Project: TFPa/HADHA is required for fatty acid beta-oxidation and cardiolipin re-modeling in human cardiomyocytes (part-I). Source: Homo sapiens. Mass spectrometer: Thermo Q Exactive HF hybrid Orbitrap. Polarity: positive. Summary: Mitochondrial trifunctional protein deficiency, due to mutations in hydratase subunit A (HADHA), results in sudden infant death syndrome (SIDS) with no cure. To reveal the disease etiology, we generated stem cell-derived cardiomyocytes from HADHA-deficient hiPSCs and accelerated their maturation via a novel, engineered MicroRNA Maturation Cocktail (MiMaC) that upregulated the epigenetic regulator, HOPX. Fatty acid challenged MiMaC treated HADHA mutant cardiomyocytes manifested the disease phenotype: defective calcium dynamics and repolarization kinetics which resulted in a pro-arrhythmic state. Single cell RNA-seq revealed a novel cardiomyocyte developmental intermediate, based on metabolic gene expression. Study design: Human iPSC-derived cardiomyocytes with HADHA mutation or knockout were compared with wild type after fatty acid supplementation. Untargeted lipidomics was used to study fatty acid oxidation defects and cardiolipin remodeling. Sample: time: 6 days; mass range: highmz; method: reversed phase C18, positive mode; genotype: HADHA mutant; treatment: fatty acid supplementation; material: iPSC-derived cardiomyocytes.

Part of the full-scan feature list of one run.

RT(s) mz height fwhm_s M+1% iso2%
554 1526.912 9.2e4 5 82 -
554 1571.885 9.1e4 8 - -
554 1788.234 8.3e4 3 - -
554 1579.412 7.9e4 7 - -
554 1790.243 7.4e4 3 - -
554 1434.983 7.1e4 3 - -
554 1300.912 6.9e4 4 70 -
554 1469.425 5.2e4 3 - -
554 1545.053 5.0e4 4 - -
554 1525.088 4.6e4 3 166 -
554 1527.093 4.5e4 5 - -
555 1511.922 2.9e5 7 - -
555 1546.913 2.1e5 4 - -
555 1498.468 1.8e5 5 - -
555 1513.929 1.7e5 9 135 -
555 1523.420 1.5e5 3 58 52
555 1636.862 1.4e5 9 - -
555 1555.409 8.4e4 4 99 -
555 1605.376 8.2e4 6 - -
555 1594.885 7.4e4 7 - -
555 1553.401 7.3e4 2 - -
555 1584.874 7.1e4 2 - -
555 1511.425 6.9e4 2 - -
555 1515.434 2.7e5 6 - -
555 1554.115 1.8e5 5 42 -
555 1499.060 1.3e5 3 - -
555 1452.266 1.1e5 4 101 -
555 1596.890 9.1e4 9 - -
555 1585.916 8.9e4 8 105 -
555 1580.906 8.5e4 10 97 -
555 1567.415 6.7e4 7 79 -
555 1586.394 6.6e4 7 - -
555 1548.922 2.0e5 8 - -
555 1526.430 7.7e4 3 81 -
556 1572.889 8.1e4 3 - -
556 1547.421 3.1e5 8 99 -
556 1512.925 2.8e5 6 - -
556 1634.860 2.0e5 6 - -
556 1579.905 1.6e5 10 - -
556 1578.408 1.5e5 7 202 -
556 1590.894 1.4e5 3 - -
556 1517.443 1.4e5 8 - -
556 1637.870 1.1e5 8 84 -
556 1570.886 1.0e5 7 - -
556 1554.905 1.0e5 2 - -
556 1615.900 9.9e4 7 - -
556 1512.425 9.2e4 6 83 -
556 1525.916 8.6e4 2 - -
556 1564.890 7.7e4 4 - -
556 1575.391 7.5e4 3 - -
556 1583.888 5.8e4 2 - -
556 1584.385 5.5e4 2 - -
556 1567.921 5.1e4 5 106 -
556 1627.852 5.1e4 5 - -
556 1664.333 4.9e4 2 - -
556 1649.878 4.5e4 2 118 -
556 1431.002 4.3e4 8 - -
556 1414.977 4.2e4 1 - -
556 1542.943 4.2e4 9 - -
556 1629.369 4.2e4 1 - -
556 1598.383 3.7e4 4 182 -
556 1576.398 1.8e5 6 - -
556 1545.412 9.6e4 2 - -
556 1606.378 9.4e4 7 129 -
556 1749.359 9.1e4 3 80 -
556 1486.968 8.7e4 2 - -
556 1582.386 6.1e4 4 - -
556 1435.984 4.7e4 4 - -
557 1552.895 7.6e4 5 - -
557 1556.917 6.9e4 6 128 -
557 1597.898 6.2e4 6 - -
557 1640.868 4.3e4 7 - -
557 1594.378 3.9e4 1 - -
557 1605.884 1.1e5 8 - -
557 1693.812 9.2e4 14 - -
557 1615.379 5.7e4 5 - -
557 1629.845 5.6e4 2 - -
557 1603.382 5.6e4 4 - -
557 1573.392 5.0e4 2 - -
557 1623.375 4.2e4 2 - -
557 1643.876 5.6e4 4 - -
557 1634.354 5.3e4 5 - -
557 1587.399 5.0e4 7 - -
557 1624.861 4.0e4 3 - -
557 1666.344 3.7e4 5 - -
557 1688.821 3.4e4 2 - -
557 1609.880 3.4e4 4 99 -
558 1649.862 4.6e4 6 - -
558 1633.856 1.7e5 6 - -
558 1668.456 8.5e4 3 - -
558 1675.835 7.4e4 5 - -
558 1635.361 7.0e4 3 - -
558 1748.356 6.7e4 3 - -
558 1587.915 5.4e4 5 - -
558 1645.887 5.1e4 8 73 -
558 1664.454 5.1e4 3 - -
558 1610.862 5.0e4 2 91 90
558 1656.851 4.7e4 7 - -
558 1715.812 4.6e4 5 - -
558 1665.339 4.3e4 5 - -
558 1647.365 4.2e4 6 - -
558 1696.821 4.1e4 5 - -
558 1654.840 3.8e4 1 - -
558 1643.354 3.7e4 3 96 -
558 1432.004 3.3e4 2 - -
558 1496.196 3.3e4 6 - -
558 1637.367 5.2e4 5 - -
558 1589.409 1.0e5 5 130 -
558 1691.813 7.0e4 8 - -
558 1568.902 4.3e4 3 - -
558 1628.380 3.8e4 4 - -
558 1632.876 3.6e4 1 - -
558 1698.826 3.4e4 7 - -
559 1520.458 3.3e5 7 74 -
559 1509.971 3.0e5 7 39 -
559 1531.451 2.9e5 5 94 -
559 1561.432 1.5e5 7 - -
559 1561.934 1.1e5 7 - -
559 1647.873 7.9e4 5 88 -
559 1527.931 6.8e4 4 121 -
559 1539.941 6.7e4 6 - -
559 1665.458 6.7e4 3 108 -
559 1643.891 6.1e4 3 106 -
559 1558.420 5.0e4 3 - -
559 1653.844 4.8e4 4 - -
559 1678.343 4.5e4 5 146 -
559 1610.879 4.4e4 4 74 -
559 1588.400 4.2e4 4 - -
559 1722.832 4.2e4 7 - -
559 1550.428 4.1e4 4 - -
559 1752.773 4.1e4 7 107 87
559 1580.416 3.8e4 2 75 -
559 1682.846 3.5e4 4 72 -
559 1704.827 3.4e4 4 140 -
559 1413.977 3.4e4 3 - -
559 1617.891 8.2e4 7 101 -
559 1694.819 7.4e4 6 88 -
559 1581.920 5.4e4 3 57 -
559 1712.808 3.8e4 4 96 -
559 1593.383 3.4e4 2 - -
559 1717.830 7.2e4 7 109 -
559 1639.872 6.9e4 11 - -
559 1662.382 6.1e4 3 - -
559 1573.412 5.6e4 2 117 -
559 1664.843 5.3e4 3 70 -
559 1677.842 5.3e4 5 123 77
559 1570.421 4.9e4 2 73 -
559 1629.387 4.6e4 2 63 105
559 1537.423 4.6e4 5 170 -
559 1749.778 4.6e4 2 88 -
559 1657.854 4.5e4 6 - -
559 1669.457 4.3e4 2 - -
559 1779.791 4.1e4 6 110 58
559 1630.852 3.9e4 3 - -
559 1650.843 3.6e4 2 - -
559 1763.804 3.3e4 4 117 60
559 1602.920 2.9e5 6 76 42
559 1530.949 1.8e5 5 149 81
559 1559.927 1.2e5 5 121 -
559 1659.872 1.2e5 8 126 -
559 1522.478 1.1e5 5 49 -
559 1588.905 9.3e4 5 145 -
559 1595.891 8.5e4 7 - -
559 1692.817 8.4e4 6 - -
559 1663.879 7.7e4 5 - -
559 1562.429 6.4e4 4 - -
559 1648.367 6.3e4 6 110 -
559 1566.903 5.4e4 5 - -
559 1608.386 5.2e4 4 - -
559 1676.345 4.2e4 5 166 -
559 1736.805 4.1e4 5 81 63
559 1716.815 4.0e4 6 - -
559 1599.403 3.8e4 4 147 -
559 1662.361 3.8e4 3 - -
559 1706.324 3.6e4 3 128 -
559 1836.750 3.5e4 6 111 -
559 1582.397 3.4e4 2 - -
560 1538.944 7.6e4 6 - -
560 1602.411 6.3e4 5 106 49
560 1631.889 5.4e4 3 111 -
560 1697.828 5.2e4 4 - -
560 1540.947 4.3e4 4 - -
560 1708.822 4.2e4 4 - -
560 1617.378 3.9e4 3 - -
560 1755.785 3.3e4 3 - -
560 1775.787 4.9e4 6 - -
560 1686.877 4.2e4 3 - -
560 1744.850 3.9e4 10 90 -
560 1690.842 3.6e4 2 - -
560 1539.435 3.4e4 3 - -
560 1544.462 8.1e4 4 - -
561 1601.916 2.2e5 7 - -
561 1662.876 1.0e5 9 - -
561 1534.471 7.0e4 5 - -
561 1685.877 4.1e4 4 113 -
561 1628.927 4.3e4 4 93 -
561 1439.997 6.1e4 7 - -
561 1776.791 4.7e4 6 124 99
561 1719.835 8.8e4 6 - -
561 1835.750 3.3e4 7 - -
561 1461.979 5.8e4 6 - -
562 1462.983 4.9e4 8 - -
565 1685.895 4.3e4 5 - -
565 1687.901 4.2e4 6 68 -
565 1629.942 7.3e4 6 - -
566 1745.859 3.4e4 6 81 -
566 1627.939 5.7e4 5 147 -
566 1526.011 3.2e5 6 91 41
566 1521.053 3.0e5 5 86 42
566 1505.033 2.7e5 6 46 16
566 1547.995 2.0e5 5 94 46
566 1569.978 1.5e5 5 90 47
566 1445.941 5.1e4 6 - -
566 1630.946 4.4e4 4 - -
567 1468.932 3.7e4 4 101 -
567 1446.946 4.7e4 7 - -
568 1467.923 4.3e4 7 - -
570 1611.859 4.2e4 8 64 -
571 1493.943 2.6e5 6 87 -
571 1472.960 2.6e5 5 - -
571 1508.459 1.6e5 7 - -
571 1423.963 1.3e5 8 80 -
571 1401.981 1.1e5 8 - -
571 1483.953 7.3e4 5 - -
571 1567.416 6.2e4 2 98 -
571 1494.445 5.5e4 5 - -
571 1610.861 4.4e4 4 - -
571 1472.455 4.4e4 3 58 -
571 1421.013 4.4e4 6 - -
571 1545.461 4.3e4 4 - -
571 1704.867 4.3e4 2 - -
571 1650.870 4.1e4 2 - -
571 1651.849 3.8e4 2 104 -
571 1512.929 3.7e4 4 - -
571 1553.024 3.6e4 4 - -
571 1758.804 3.3e4 8 - -
571 1714.808 3.3e4 3 - -
571 1507.953 1.9e5 5 - -
571 1419.007 9.8e4 7 - -
571 1551.900 7.2e4 6 105 -
571 1566.907 6.7e4 6 91 -
571 1546.430 6.7e4 5 74 -
571 1755.789 5.5e4 9 - -
571 1403.988 4.4e4 6 - -
571 1561.434 4.3e4 5 - -
571 1634.383 4.1e4 4 - -
571 1524.918 3.5e4 2 - -
571 1597.402 3.3e4 7 - -
571 1600.405 3.3e4 8 103 -
572 1537.427 7.4e4 4 115 -
572 1505.938 6.5e4 6 167 -
572 1657.857 4.3e4 8 - -
572 1738.822 4.1e4 5 51 -
572 1676.852 3.8e4 4 - -
572 1539.931 3.4e4 3 - -
572 1532.456 6.8e4 6 - -
572 1751.784 5.0e4 11 - -
572 1811.746 3.3e4 9 84 -
572 1458.024 2.5e5 5 - -
572 1496.461 1.8e5 5 86 -
572 1491.957 1.3e5 6 - -
572 1515.943 1.0e5 7 - -
572 1535.920 9.4e4 6 113 90
572 1605.921 9.1e4 3 - -
572 1402.985 8.9e4 8 - -
572 1420.012 8.9e4 5 - -
572 1607.393 8.6e4 7 - -
572 1495.461 8.5e4 5 - -
572 1593.894 8.4e4 7 89 77
572 1542.120 7.6e4 5 - -
572 1753.786 7.1e4 9 - -
572 1573.895 7.0e4 7 - -
572 1679.859 6.7e4 8 - -
572 1666.863 6.4e4 8 - -
572 1525.429 6.1e4 6 - -
572 1613.875 5.9e4 4 - -
572 1484.464 5.9e4 6 174 -
572 1647.902 5.6e4 8 88 -
572 1471.250 5.6e4 5 - -
572 1530.038 4.9e4 5 92 -
572 1504.448 4.9e4 6 114 -
572 1703.853 4.8e4 3 - -
572 1554.416 4.7e4 3 144 -
572 1654.853 4.6e4 6 - -
572 1547.068 4.6e4 4 78 -
572 1619.393 4.5e4 2 - -
572 1583.917 4.4e4 6 - -
572 1568.422 4.4e4 7 102 -
572 1779.808 4.4e4 3 - -
572 1605.392 4.2e4 5 - -
572 1639.378 4.2e4 5 282 -
572 1813.752 4.1e4 4 - -
572 1556.421 3.9e4 6 - -
572 1617.396 3.8e4 7 - -
572 1724.829 3.5e4 9 109 -
572 1504.942 3.3e4 5 170 -
572 1510.976 2.0e5 7 - -
572 1579.417 1.7e5 6 - -
572 1608.896 8.0e4 6 133 -
572 1487.989 7.5e4 5 - -
572 1548.428 6.7e4 5 - -
572 1575.413 5.8e4 5 126 -
572 1756.797 5.7e4 5 - -
572 1565.410 5.4e4 6 94 -
572 1514.441 5.4e4 4 94 76
572 1529.446 5.3e4 6 - -
572 1556.133 4.8e4 3 - -
572 1675.847 4.3e4 6 106 -
572 1696.334 4.0e4 4 254 -
572 1624.866 3.7e4 5 115 -
573 1645.902 5.2e4 7 103 -
573 1526.439 4.5e4 4 - -
573 1668.855 4.3e4 7 - -
573 1604.395 4.1e4 3 - -
573 1667.356 4.0e4 7 82 -
573 1578.415 1.6e5 6 - -
573 1516.947 1.2e5 6 94 -
573 1492.952 1.2e5 7 - -
573 1518.452 9.4e4 6 110 -
573 1565.903 8.6e4 4 - -
573 1536.423 8.3e4 5 - -
573 1592.923 7.8e4 6 - -
573 1455.109 7.5e4 3 - -
573 1587.941 7.5e4 5 108 -
573 1609.900 7.4e4 6 - -
573 1697.833 7.2e4 8 - -
573 1541.114 6.9e4 7 - -
573 1597.901 6.9e4 8 71 76
573 1754.787 6.7e4 8 - -
573 1571.892 6.4e4 6 - -
573 1556.924 6.0e4 6 98 -
573 1665.889 5.9e4 9 - -
573 1678.858 5.8e4 9 - -
573 1581.428 5.8e4 4 191 -
573 1454.219 5.8e4 5 - -
573 1555.130 5.7e4 3 - -
573 1483.453 5.6e4 2 - -
573 1459.028 5.6e4 5 - -
573 1649.889 5.5e4 7 - -
573 1577.410 5.4e4 8 - -
573 1555.418 5.3e4 4 116 -
573 1680.856 5.2e4 1 - -
573 1708.338 5.2e4 3 - -
573 1530.926 5.1e4 5 - -
573 1472.252 5.0e4 5 - -
573 1606.389 4.5e4 4 - -
573 1568.925 4.5e4 5 - -
573 1538.435 4.3e4 7 119 -
573 1665.352 4.3e4 4 - -
573 1626.881 3.9e4 4 94 73
573 1493.450 3.6e4 6 - -
573 1521.463 3.0e5 6 243 -
573 1637.875 2.1e5 8 68 -
573 1635.872 1.8e5 8 - -
573 1513.938 1.5e5 6 94 -
573 1548.925 1.3e5 6 185 -
573 1607.895 1.0e5 7 98 -
573 1693.828 9.2e4 8 101 -
573 1590.920 8.8e4 3 100 -
573 1486.978 8.0e4 2 - -
573 1592.910 8.0e4 4 - -
573 1574.900 7.8e4 6 - -
573 1621.904 7.5e4 9 - -
573 1487.483 7.1e4 6 100 -
573 1618.911 6.6e4 8 116 -
573 1655.848 5.6e4 5 - -
573 1650.385 5.4e4 4 88 63
573 1616.883 5.2e4 6 - -
573 1780.807 4.9e4 11 - -
573 1584.402 4.8e4 4 107 -
573 1641.894 4.8e4 9 110 -
573 1645.888 4.6e4 2 117 -
573 1708.842 4.2e4 7 92 88
573 1476.204 4.1e4 4 79 -
573 1705.858 4.0e4 6 - -
573 1589.408 4.0e4 3 - -
573 1570.429 3.9e4 7 127 -
573 1513.437 3.8e4 4 - -
573 1699.840 3.8e4 8 78 -
573 1674.843 3.8e4 4 - -
573 1540.936 3.5e4 3 - -
573 1776.799 3.4e4 1 - -
573 1734.819 3.4e4 2 93 -
574 1558.929 5.8e4 7 86 -
574 1620.401 5.7e4 9 149 -
574 1636.373 5.2e4 6 150 -
574 1629.853 4.4e4 8 - -
574 1594.387 4.3e4 5 93 99
574 1610.402 4.0e4 5 - -
574 1606.898 5.9e4 2 - -
574 1666.352 5.1e4 7 - -
574 1631.850 4.8e4 7 - -
574 1651.878 4.6e4 6 - -
574 1684.848 4.0e4 5 - -
574 1663.368 3.9e4 5 - -
574 1564.442 3.8e4 5 - -
574 1672.829 3.7e4 4 - -
574 1527.926 3.6e4 2 129 -
574 1738.475 3.4e4 3 - -
574 1596.889 5.8e4 8 - -
